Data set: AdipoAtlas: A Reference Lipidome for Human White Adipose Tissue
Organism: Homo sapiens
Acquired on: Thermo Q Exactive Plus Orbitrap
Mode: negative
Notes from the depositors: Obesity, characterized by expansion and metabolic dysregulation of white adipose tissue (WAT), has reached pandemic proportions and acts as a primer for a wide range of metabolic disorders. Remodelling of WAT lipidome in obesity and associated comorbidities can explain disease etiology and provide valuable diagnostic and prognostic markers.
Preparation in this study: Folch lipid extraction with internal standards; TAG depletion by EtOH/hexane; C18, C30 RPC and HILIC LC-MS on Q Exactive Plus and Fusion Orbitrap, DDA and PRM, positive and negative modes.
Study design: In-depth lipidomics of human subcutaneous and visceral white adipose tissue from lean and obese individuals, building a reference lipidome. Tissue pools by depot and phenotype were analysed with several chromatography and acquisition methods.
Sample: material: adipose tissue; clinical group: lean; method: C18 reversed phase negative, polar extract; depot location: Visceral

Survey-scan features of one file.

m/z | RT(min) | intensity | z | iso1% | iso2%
856.532 | 16.03 | 4.1e4 | - | - | -
165.979 | 16.05 | 1.5e5 | - | - | -
556.485 | 16.05 | 1.4e5 | - | - | -
137.024 | 16.05 | 7.4e4 | - | - | -
310.931 | 16.05 | 7.6e5 | - | - | -
571.469 | 16.05 | 2.2e5 | - | - | -
136.910 | 16.05 | 5.4e4 | - | - | -
180.899 | 16.05 | 4.2e4 | - | - | -
178.865 | 16.05 | 4.1e4 | - | - | -
157.012 | 16.06 | 1.7e5 | - | - | -
136.872 | 16.06 | 8.6e4 | - | - | -
134.875 | 16.06 | 7.1e4 | - | - | -
144.904 | 16.06 | 6.4e4 | - | - | -
226.966 | 16.07 | 1.1e6 | 1 | 4 | 14
788.545 | 16.07 | 2.1e5 | - | - | -
227.967 | 16.07 | 1.4e5 | 1 | 16 | -
130.983 | 16.07 | 1.3e5 | - | - | -
188.894 | 16.07 | 5.7e4 | - | - | -
146.901 | 16.07 | 5.5e4 | - | - | -
200.919 | 16.07 | 5.1e4 | - | - | -
311.169 | 16.07 | 4.0e4 | - | - | -
178.949 | 16.08 | 9.5e4 | - | - | -
159.979 | 16.09 | 2.2e5 | 1 | 18 | -
146.961 | 16.09 | 2.0e5 | - | - | -
190.928 | 16.09 | 1.2e5 | - | - | -
853.579 | 16.09 | 5.5e4 | 1 | 43 | -
209.095 | 16.09 | 5.4e4 | - | - | -
156.929 | 16.09 | 5.1e4 | - | - | -
124.991 | 16.09 | 5.0e4 | - | - | -
139.007 | 16.10 | 3.4e5 | - | - | -
788.523 | 16.10 | 2.4e5 | 1 | 62 | -
802.538 | 16.10 | 2.0e5 | 1 | 53 | 16
663.536 | 16.10 | 1.2e5 | 1 | 53 | -
789.548 | 16.10 | 1.1e5 | 1 | 24 | -
814.539 | 16.10 | 1.0e5 | - | - | -
152.925 | 16.10 | 1.0e5 | - | - | -
445.368 | 16.10 | 8.7e4 | 1 | 28 | -
265.148 | 16.10 | 8.6e4 | - | - | -
756.518 | 16.10 | 8.5e4 | - | - | -
810.527 | 16.10 | 6.5e4 | 1 | 37 | -
528.463 | 16.10 | 6.1e4 | - | - | -
951.527 | 16.10 | 5.9e4 | - | - | -
325.184 | 16.10 | 5.2e4 | - | - | -
387.114 | 16.10 | 4.5e4 | - | - | -
202.918 | 16.10 | 4.4e4 | - | - | -
545.346 | 16.10 | 4.4e4 | - | - | -
575.356 | 16.10 | 4.3e4 | 1 | 41 | -
784.550 | 16.10 | 4.3e4 | 1 | 45 | -
309.174 | 16.10 | 4.3e4 | - | - | -
814.560 | 16.10 | 4.2e4 | - | - | -
1019.515 | 16.10 | 3.9e4 | - | - | -
739.540 | 16.11 | 2.7e5 | - | - | -
776.523 | 16.11 | 2.4e5 | 1 | 47 | 14
570.466 | 16.11 | 2.2e5 | - | - | -
841.520 | 16.11 | 9.9e4 | 1 | 60 | -
836.544 | 16.11 | 6.5e4 | 1 | 64 | -
110.943 | 16.11 | 6.5e4 | - | - | -
896.587 | 16.11 | 6.0e4 | 1 | 55 | 36
746.542 | 16.11 | 5.6e4 | - | - | -
597.304 | 16.11 | 4.8e4 | 1 | 53 | -
523.328 | 16.11 | 4.6e4 | - | - | -
840.531 | 16.11 | 4.3e4 | - | - | -
158.928 | 16.11 | 4.1e4 | - | - | -
597.485 | 16.12 | 1.0e5 | - | - | -
572.463 | 16.12 | 6.2e4 | 1 | 38 | -
747.521 | 16.12 | 6.2e5 | - | - | -
108.935 | 16.12 | 2.9e5 | - | - | -
738.540 | 16.12 | 1.9e5 | - | - | -
451.291 | 16.12 | 1.2e5 | - | - | -
146.938 | 16.12 | 1.1e5 | - | - | -
154.933 | 16.12 | 9.3e4 | - | - | -
198.922 | 16.12 | 7.2e4 | - | - | -
163.005 | 16.12 | 4.2e4 | - | - | -
749.526 | 16.13 | 8.2e4 | - | - | -
112.940 | 16.13 | 4.9e4 | - | - | -
116.004 | 16.14 | 4.7e4 | - | - | -
737.537 | 16.15 | 4.4e5 | - | - | -
117.000 | 16.15 | 2.0e5 | - | - | -
163.005 | 16.15 | 5.7e4 | - | - | -
531.349 | 16.16 | 4.9e5 | 1 | 33 | 7
748.524 | 16.16 | 2.3e5 | - | - | -
975.606 | 16.16 | 9.8e4 | - | - | -
723.509 | 16.16 | 6.2e4 | - | - | -
128.035 | 16.17 | 1.0e5 | - | - | -
799.527 | 16.17 | 1.0e5 | - | - | -
154.923 | 16.17 | 5.4e4 | - | - | -
850.560 | 16.18 | 1.0e6 | 1 | 55 | -
721.502 | 16.18 | 5.2e5 | 1 | 49 | -
688.545 | 16.18 | 1.7e5 | 1 | 36 | -
974.603 | 16.18 | 1.6e5 | - | - | -
514.275 | 16.18 | 1.5e5 | 1 | 33 | -
782.534 | 16.18 | 1.4e5 | 1 | 38 | -
530.353 | 16.18 | 1.2e5 | - | - | -
876.576 | 16.18 | 1.1e5 | 1 | 58 | -
100.738 | 16.18 | 1.1e5 | - | - | -
584.489 | 16.18 | 1.1e5 | - | - | -
534.487 | 16.18 | 8.5e4 | 1 | 26 | -
145.050 | 16.18 | 7.1e4 | - | - | -
918.548 | 16.18 | 6.6e4 | 1 | 66 | 20
662.477 | 16.18 | 6.2e4 | - | - | -
